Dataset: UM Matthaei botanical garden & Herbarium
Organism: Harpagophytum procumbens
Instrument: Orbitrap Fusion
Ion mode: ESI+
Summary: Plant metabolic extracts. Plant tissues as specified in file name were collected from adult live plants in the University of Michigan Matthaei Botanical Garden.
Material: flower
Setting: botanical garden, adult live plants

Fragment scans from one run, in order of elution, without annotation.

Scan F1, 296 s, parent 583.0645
271.0584:4 324.9819:5 342.9901:100 360.9998:33 366.0062:13 385.0005:37 397.0021:14 412.9962:5 421.0005:28 424.9956:8 439.0086:8 501.0140:5 519.0233:4 542.0394:4

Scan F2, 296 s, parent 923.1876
271.0602:54 301.0710:100 447.0928:20 477.1033:33

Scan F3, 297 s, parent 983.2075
301.0710:61 331.0815:100 477.1026:21 507.1140:32

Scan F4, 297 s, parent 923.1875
271.0602:53 301.0709:100 447.0921:20 477.1025:38 550.7326:2 747.8148:2 830.8476:2

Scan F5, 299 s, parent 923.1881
271.0602:56 301.0709:100 323.3795:2 365.6789:2 386.7402:2 413.4999:2 447.0919:16 472.5421:2 477.1040:33 548.9156:2 618.7457:2

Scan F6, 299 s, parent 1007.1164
276.1938:3 301.0707:6 373.0009:6 391.0119:5 415.0118:5 427.0137:4 451.0131:5 469.0201:2 577.3826:3 654.0477:17 655.0526:100 747.6547:6 831.0789:17 915.3753:3

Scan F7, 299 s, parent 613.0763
354.9940:6 373.0009:100 391.0120:43 396.0170:15 400.9958:3 415.0116:34 427.0109:14 451.0120:28 455.0048:4 469.0218:9 473.0171:3 531.0256:7 549.0340:5 572.0490:3

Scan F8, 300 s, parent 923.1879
271.0604:55 301.0710:100 447.0930:17 477.1037:36 796.5842:3

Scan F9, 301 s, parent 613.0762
301.0710:6 354.9906:5 373.0009:100 391.0117:45 396.0159:12 415.0108:33 419.0749:5 427.0124:16 443.0054:5 451.0123:28 455.0055:9 469.0228:7 531.0196:8 549.0333:4

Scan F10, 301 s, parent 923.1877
130.9169:2 271.0605:53 301.0710:100 317.7556:3 447.0916:20 476.5171:3 477.1038:34 502.3878:3 504.2448:3 512.1443:3 548.0880:2 570.8580:3 764.3057:3

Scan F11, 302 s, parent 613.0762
301.0706:4 354.9928:6 373.0008:100 391.0117:40 396.0176:16 415.0117:36 427.0117:18 443.0074:5 451.0121:27 455.0050:6 469.0218:9 471.0048:4 531.0215:6 549.0343:5

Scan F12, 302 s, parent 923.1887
69.0534:3 190.9112:3 204.1275:3 271.0606:47 301.0374:5 301.0710:100 447.0937:17 477.1028:32 695.1232:3 702.1971:4 734.6654:3 736.2925:3 898.7324:4 905.4006:3

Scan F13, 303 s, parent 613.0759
301.0703:5 354.9916:4 373.0009:100 391.0113:42 396.0177:14 415.0114:33 427.0116:13 437.0833:5 443.0043:5 451.0119:27 455.0078:5 469.0240:7 531.0236:7 549.0331:5

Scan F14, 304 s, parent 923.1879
102.0664:4 126.1280:3 271.0606:47 301.0710:100 447.0916:19 477.1036:29 550.7368:5 584.9798:5 746.3334:6

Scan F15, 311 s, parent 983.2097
238.0510:4 292.2545:3 301.0708:99 331.0815:100 403.1613:4 477.1033:34 507.1141:27 512.1060:5 696.6568:4 703.9011:4 747.5425:4 823.5609:4

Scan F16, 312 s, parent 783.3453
257.0836:10 275.0942:24 299.0941:18 316.0971:5 317.1036:11 329.1047:5 341.1048:4 401.1261:4 418.1294:5 419.1363:100

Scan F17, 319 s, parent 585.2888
111.0607:5 118.0678:6 203.0533:6 315.3367:6 363.0001:10 363.0908:7 365.1045:17 405.2237:40 448.3650:5 467.2554:11 585.2864:100

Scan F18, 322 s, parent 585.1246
365.1057:33 409.0921:100 585.1221:3

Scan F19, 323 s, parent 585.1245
365.1056:11 409.0922:100 585.1314:3

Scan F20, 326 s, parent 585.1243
365.1059:15 409.0919:100 585.1266:4

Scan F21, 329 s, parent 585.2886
64.0941:1 82.9208:1 129.9967:1 156.8609:1 333.7438:3 333.7797:2 363.0889:3 365.1034:2 391.4361:1 409.0922:48 467.2601:1 585.2877:100

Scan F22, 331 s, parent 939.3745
403.1643:11 445.1747:100 463.1853:4 489.1647:16

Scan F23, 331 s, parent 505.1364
109.0288:5 239.0734:6 257.0835:64 275.0941:90 293.1042:5 299.0943:56 317.1037:23 329.1043:10 341.1062:10 383.1141:7 401.1233:11 419.1363:100 443.1363:6 461.1473:8

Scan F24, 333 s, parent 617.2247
203.1799:2 234.9902:6 275.1089:7 277.0006:100 289.0017:2 293.1198:5 295.0114:17 335.1303:7 337.0216:11 347.1313:6 349.0219:2 379.0318:3 437.1591:3

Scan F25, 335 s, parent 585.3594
82.9243:2 333.7319:5 333.7720:4 363.0918:3 365.1055:9 409.0921:100 467.2587:4 551.1496:3 585.3615:71

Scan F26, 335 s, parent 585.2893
271.0338:3 274.2602:2 333.7166:2 333.7517:5 362.9982:3 365.1058:6 394.0665:2 409.0922:100 467.2598:3 505.0629:2 585.2862:57

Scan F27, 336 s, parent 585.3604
118.0705:2 299.9445:3 333.7152:4 333.7524:7 333.8097:3 363.0027:2 365.1056:3 409.0919:100 416.2482:3 421.1069:2 467.2599:5 585.3597:99

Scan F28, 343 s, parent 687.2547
158.9964:2 201.0072:2 219.0183:2 261.0283:21 279.0390:44 303.0036:3 303.0388:58 319.1576:5 321.0493:100 335.0662:8 363.0595:15 601.2520:11 643.2701:6 687.2597:3

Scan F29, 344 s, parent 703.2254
198.9682:6 234.9902:7 258.9904:13 275.1094:14 275.9926:6 277.0005:100 295.0110:16 319.0113:61 335.1312:8 337.0213:18 363.0009:14 379.0321:16 421.0437:6 437.1624:7

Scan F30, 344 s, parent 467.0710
153.0187:3 158.9960:3 201.0088:3 219.0179:11 237.0283:15 261.0286:53 279.0390:100 302.0550:3 303.0398:4 321.0496:24 335.0645:9 347.0277:4 389.0392:31

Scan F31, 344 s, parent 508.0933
219.0183:6 237.0293:6 261.0284:44 279.0389:100 303.0391:16 321.0494:66 331.0816:15 332.0847:40 335.0646:26 347.0284:18 363.0587:5 389.0393:68 407.0499:12 467.0723:16

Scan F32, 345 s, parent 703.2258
173.9903:5 275.1106:7 275.9940:7 277.0011:100 295.0112:19 319.0102:11 334.8919:6 335.1321:6 337.0210:22 347.1302:8 349.0198:6 363.0037:6 423.0210:7 652.0383:5

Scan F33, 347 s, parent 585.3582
147.0442:8 204.1022:11 205.1051:6 275.1749:6 276.1788:4 292.2009:5 293.2047:3 333.7550:3 409.0925:13 420.2281:10 421.2316:31 438.2388:27 439.2421:82 585.3600:100

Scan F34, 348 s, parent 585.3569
147.0445:6 204.1013:6 205.1055:3 275.1740:4 276.1787:3 292.2019:2 293.2076:2 409.0924:11 420.2283:6 421.2312:16 438.2395:14 439.2420:46 467.2603:2 585.3597:100

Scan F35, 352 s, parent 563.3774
162.1483:5 177.0886:86 193.1203:9 205.9208:5 207.0992:100 223.1302:52 253.1407:67 283.1506:24 310.9694:6 315.1940:12 329.1937:15 456.8230:5 472.5146:5 517.3389:5

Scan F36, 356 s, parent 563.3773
177.0885:91 193.1201:14 207.0993:100 223.1304:43 253.1408:78 261.2663:5 283.1513:25 329.1952:14 333.7421:16 333.7799:9 369.2263:8 446.5233:6 467.6927:6 514.5464:5

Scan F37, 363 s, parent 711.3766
57.9044:3 176.9091:3 267.0677:100 268.0698:4 271.0607:3 285.0787:33 308.0932:5 347.1301:21 365.1422:24 380.8984:3 383.1518:77 384.1542:8 640.0273:3

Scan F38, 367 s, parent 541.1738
70.9300:6 70.9585:7 82.9405:8 204.9809:6 275.1097:100 293.1191:56 317.1181:12 333.7039:7 333.7447:25 348.9261:7 437.1617:9 455.1761:9 479.1733:9 497.1866:12

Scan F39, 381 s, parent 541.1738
174.9686:12 216.9796:7 257.0983:5 275.1102:35 293.1199:38 317.1196:17 333.8107:11 335.1305:100 347.1311:48 365.1427:5 377.1425:9 421.1923:6 437.1639:8 455.1705:28

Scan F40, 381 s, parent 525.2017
158.9963:7 173.0120:17 191.0227:5 201.0072:8 219.0178:7 319.1581:100 333.1730:6 333.8093:8 333.8482:6 333.8704:4 333.9667:5 337.1694:5 361.1687:23 439.2015:7

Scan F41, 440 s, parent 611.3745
299.0644:2 302.9655:2 334.0585:2 347.1797:18 355.0646:2 356.0695:4 392.3826:2 408.1849:2 433.2527:21 435.1098:6 465.2787:7 493.2751:29 579.3501:6 611.3737:100

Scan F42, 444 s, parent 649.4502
59.0499:3 131.1068:5 177.0885:78 193.1199:34 207.0990:41 223.1304:100 253.1410:64 269.1724:9 283.1526:5 297.1666:3 299.1829:8 369.2247:4 472.4197:3 578.6875:3

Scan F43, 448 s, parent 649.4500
59.0500:3 131.1070:5 177.0884:91 193.1198:38 207.0990:48 223.1303:100 251.1254:2 253.1407:62 269.1716:10 283.1510:4 297.1675:2 299.1826:9 339.2132:2 369.2249:5

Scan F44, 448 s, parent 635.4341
59.0500:4 131.1070:7 163.0730:21 177.0885:100 179.1039:30 193.1197:31 207.0989:39 209.1144:9 223.1303:83 239.1252:21 253.1409:35 255.1560:7 285.1674:5 325.1992:4

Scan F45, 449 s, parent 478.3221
135.0807:3 136.0843:2 209.1170:9 210.1207:9 301.0707:22 302.0741:57 437.1920:3 478.3220:100

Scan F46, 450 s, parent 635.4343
131.1066:6 163.0728:23 177.0884:100 179.1041:33 193.1197:32 207.0990:45 209.1138:9 223.1302:91 239.1251:19 253.1407:37 255.1564:6 285.1673:7 325.1985:5 369.2252:5

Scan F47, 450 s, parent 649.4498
59.0499:4 131.1068:5 177.0884:91 193.1197:38 207.0990:54 223.1302:100 251.1261:3 253.1407:66 269.1720:9 283.1517:4 299.1827:9 339.2149:2 369.2242:5

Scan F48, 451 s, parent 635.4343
59.0499:4 131.1066:6 163.0729:21 177.0884:100 179.1040:30 193.1199:33 207.0989:44 209.1143:9 223.1303:83 239.1253:16 253.1407:33 255.1565:5 285.1672:4 369.2238:4

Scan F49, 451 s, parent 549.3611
131.1069:5 163.0728:34 177.0884:100 179.1038:11 193.1200:8 207.0991:96 209.1151:9 223.1303:50 239.1251:25 253.1407:73 269.1357:19 283.1514:14 315.1781:13 369.2244:5

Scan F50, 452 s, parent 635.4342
131.1070:5 163.0728:25 177.0884:100 179.1041:28 193.1198:35 207.0990:42 209.1145:11 223.1302:90 239.1250:14 253.1407:40 255.1558:6 285.1673:5 325.1992:4 369.2249:5

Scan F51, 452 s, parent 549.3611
131.1067:6 163.0728:35 177.0885:100 179.1039:9 193.1194:10 207.0991:96 209.1145:12 223.1303:45 239.1253:23 251.1249:4 253.1408:75 269.1360:17 283.1519:13 315.1772:10

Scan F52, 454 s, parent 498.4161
137.0089:2 153.0034:17 155.0191:20 171.0140:100 194.0298:4 221.1026:6 223.1181:15 239.1129:38 262.1286:2 391.3055:20 407.3018:2 457.3875:3 475.4000:32

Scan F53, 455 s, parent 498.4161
137.0085:3 153.0034:16 155.0191:17 171.0140:100 194.0298:4 221.1023:7 223.1180:15 239.1129:34 391.3058:20 457.3896:3 475.4001:34

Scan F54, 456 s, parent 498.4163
137.0083:3 153.0035:17 155.0191:18 171.0141:100 194.0302:4 221.1023:7 223.1183:14 239.1131:36 262.1292:2 391.3060:21 407.3013:3 457.3889:3 475.4003:32

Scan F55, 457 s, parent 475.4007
118.0501:6 153.0034:14 155.0189:16 171.0141:82 221.1036:6 223.1183:20 239.1130:49 333.8252:5 333.8577:5 372.1925:7 391.3060:35 434.3001:4 457.3889:6 475.3999:100

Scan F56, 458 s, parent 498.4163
137.0083:3 153.0034:17 155.0191:17 171.0140:100 194.0300:5 221.1027:7 223.1179:13 239.1130:36 262.1281:2 391.3061:20 407.3006:2 457.3893:2 475.4002:30

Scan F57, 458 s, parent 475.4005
153.0035:12 155.0191:12 171.0141:72 221.1024:5 223.1180:24 239.1127:41 262.1298:4 275.0776:3 333.8529:5 391.3051:31 393.2458:12 407.3004:6 411.2570:12 475.4000:100

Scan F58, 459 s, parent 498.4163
137.0083:3 153.0035:17 155.0191:16 171.0140:100 194.0301:4 221.1027:6 223.1180:15 239.1130:33 262.1287:2 391.3061:20 407.3011:2 457.3889:2 475.3999:30

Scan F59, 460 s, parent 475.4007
153.0033:13 155.0194:14 171.0141:68 177.0877:5 221.1029:5 223.1171:13 239.1130:40 295.1366:5 355.1567:5 391.3063:30 393.2456:36 411.2559:40 434.2705:6 475.4005:100

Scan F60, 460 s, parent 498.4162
137.0088:3 153.0034:19 155.0191:18 171.0140:100 194.0303:5 221.1024:7 223.1181:15 239.1130:34 391.3059:21 407.3006:2 457.3883:3 475.4000:32

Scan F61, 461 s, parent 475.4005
153.0035:11 155.0188:13 171.0141:69 177.0881:17 223.1180:12 234.1125:10 239.1112:40 251.1250:17 281.1360:46 327.1776:21 391.3056:34 393.2452:50 411.2557:52 475.4005:100

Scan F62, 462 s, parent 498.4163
137.0084:3 153.0035:17 155.0192:17 171.0141:100 194.0303:5 221.1026:7 223.1182:16 239.1130:34 391.3058:20 407.3023:2 457.3882:2 475.4001:32

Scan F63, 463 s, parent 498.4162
137.0085:3 153.0035:17 155.0191:16 171.0141:100 194.0301:4 221.1024:7 223.1181:13 239.1131:34 262.1292:2 391.3059:20 407.3014:2 457.3878:3 475.4001:31

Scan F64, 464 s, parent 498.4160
137.0084:3 153.0034:16 155.0191:18 171.0141:100 194.0300:5 221.1023:6 223.1181:15 239.1130:36 391.3059:22 407.3024:3 457.3893:2 475.4001:34

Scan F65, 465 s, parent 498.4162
137.0087:3 153.0035:17 155.0192:19 171.0141:100 194.0302:4 221.1026:7 223.1182:14 239.1131:37 262.1294:2 391.3060:21 407.3012:2 457.3886:3 475.4002:33

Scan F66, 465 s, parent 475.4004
135.0806:39 153.0034:16 155.0190:15 171.0141:100 177.0886:6 191.1063:21 193.1205:7 209.1150:10 221.1031:8 223.1150:12 239.1113:41 325.1797:7 391.3051:25 475.4005:53

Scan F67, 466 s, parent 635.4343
59.0500:4 131.1073:5 163.0729:17 177.0885:100 179.1041:22 193.1198:27 207.0990:43 209.1146:8 223.1304:69 239.1251:9 253.1407:46 269.1718:4 295.1874:7 325.1983:7

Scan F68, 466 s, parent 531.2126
165.0889:3 177.0885:21 191.0443:13 193.1197:6 207.0994:8 223.1304:11 253.1405:6 383.2555:4 415.2820:3 473.3253:4 475.1483:6 499.3393:47 513.3542:10 531.2123:100

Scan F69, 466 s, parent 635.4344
131.1070:6 163.0728:17 177.0885:100 179.1041:23 193.1198:28 207.0992:41 209.1149:6 223.1304:70 239.1251:14 253.1409:42 255.1563:4 295.1878:5 325.1979:6 371.2404:4

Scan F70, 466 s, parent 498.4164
137.0084:3 153.0035:18 155.0191:17 171.0140:100 194.0304:5 221.1023:9 223.1181:21 239.1130:52 246.1340:2 262.1286:2 391.3059:36 407.3015:4 457.3885:5 475.4001:82

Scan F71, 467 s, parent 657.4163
509.3062:100 595.3793:62 657.4128:13

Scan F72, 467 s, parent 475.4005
125.0963:6 153.0032:14 155.0188:13 171.0140:69 209.1149:3 221.1027:9 223.1178:20 239.1125:41 391.2599:3 391.3066:30 407.3009:6 434.3005:3 457.3926:7 475.4002:100

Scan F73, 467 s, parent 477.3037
177.0884:59 207.0990:100 223.1304:4 253.1407:29 283.1515:42 301.0708:53 301.1609:2 329.1931:24

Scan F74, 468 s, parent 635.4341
131.1069:6 163.0725:11 177.0885:100 179.1042:22 193.1198:32 207.0991:47 209.1143:5 223.1304:78 239.1250:24 253.1408:41 269.1726:5 295.1875:9 325.1985:7 371.2404:6

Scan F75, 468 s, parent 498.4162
137.0085:3 153.0034:18 155.0191:17 171.0140:100 194.0298:4 221.1023:9 223.1180:22 239.1129:51 246.1340:2 262.1289:3 391.3058:34 407.3005:4 457.3885:6 475.3999:81

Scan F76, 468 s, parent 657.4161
173.0099:3 303.2681:2 477.2789:3 509.3062:48 546.4146:3 595.3787:100 657.4089:25

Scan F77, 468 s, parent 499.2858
153.0035:21 155.0190:16 171.0141:98 172.0139:38 221.1022:7 223.1182:15 224.1191:12 239.1130:40 240.1143:28 391.3059:9 392.3083:39 475.3987:6 476.4025:100 499.2851:14

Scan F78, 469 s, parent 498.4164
137.0085:3 153.0034:17 155.0191:19 171.0140:100 194.0299:5 221.1022:6 223.1181:15 236.1495:2 239.1129:36 391.3056:20 407.2997:3 457.3887:2 475.3998:31

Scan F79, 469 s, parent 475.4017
125.0961:9 153.0033:14 155.0192:9 171.0141:66 177.0884:100 207.0990:72 221.1023:4 223.1182:9 239.1128:29 253.1405:44 283.1518:12 329.1935:6 391.3052:18 475.4003:29

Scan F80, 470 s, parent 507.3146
177.0885:61 207.0991:100 223.1307:6 253.1408:52 283.1516:57 301.1624:6 329.1937:16 331.0818:19 359.2025:2

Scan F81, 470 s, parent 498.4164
137.0087:3 153.0035:17 155.0191:17 171.0141:100 194.0300:5 221.1024:7 223.1182:14 239.1131:36 391.3060:19 407.3016:3 457.3880:2 475.4001:30

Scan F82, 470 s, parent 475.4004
137.0095:5 153.0037:13 155.0189:22 171.0141:97 177.0884:100 207.0990:73 221.1026:8 223.1149:15 239.1128:41 253.1409:53 283.1515:10 391.3064:24 440.3847:9 475.3996:54

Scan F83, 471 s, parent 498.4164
137.0085:3 153.0034:17 155.0191:16 171.0140:100 194.0301:5 221.1023:6 223.1181:15 239.1130:35 391.3058:20 407.3008:3 457.3889:2 475.4001:31

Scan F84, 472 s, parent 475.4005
135.0807:6 153.0037:19 155.0191:21 171.0141:100 177.0890:8 194.0303:6 207.0984:4 221.1019:8 223.1176:19 239.1131:43 253.1406:5 391.3052:29 440.3795:16 475.4008:58

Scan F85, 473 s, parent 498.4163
137.0084:3 153.0035:17 155.0191:18 171.0141:100 194.0300:5 221.1023:7 223.1182:14 239.1131:36 262.1292:2 391.3060:20 407.3004:2 457.3905:3 475.4002:32

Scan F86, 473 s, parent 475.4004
153.0034:21 155.0191:23 171.0140:100 177.0880:11 178.0354:4 207.0984:4 221.1028:9 223.1172:19 239.1126:49 262.1266:4 391.3057:29 407.2994:4 440.3790:11 475.4002:62

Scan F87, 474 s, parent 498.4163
137.0086:2 153.0035:17 155.0191:18 171.0141:100 194.0303:4 221.1024:7 223.1181:14 239.1131:36 391.3060:20 407.3004:3 457.3892:2 475.4001:31

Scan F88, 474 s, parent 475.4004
153.0034:19 155.0193:21 171.0140:100 177.0882:17 207.0991:14 209.1146:6 221.1030:8 223.1164:16 239.1119:39 253.1420:6 281.1362:6 391.3060:27 440.3831:9 475.4007:58

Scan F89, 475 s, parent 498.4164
137.0086:3 153.0035:18 155.0192:18 171.0141:100 194.0302:5 221.1025:8 223.1182:14 239.1131:33 391.3059:20 407.3014:3 457.3893:3 475.4001:33

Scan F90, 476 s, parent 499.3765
153.0035:7 154.0029:3 155.0191:7 171.0141:39 172.0138:14 223.1174:6 224.1194:6 239.1129:15 240.1142:12 391.3062:4 392.3081:15 475.4001:3 476.4026:40 499.3765:100

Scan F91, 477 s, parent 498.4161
137.0083:4 153.0034:18 155.0191:18 171.0140:100 194.0301:5 221.1024:9 223.1181:20 239.1129:50 262.1288:3 389.2893:2 391.3058:33 407.3000:4 457.3886:5 475.3999:72
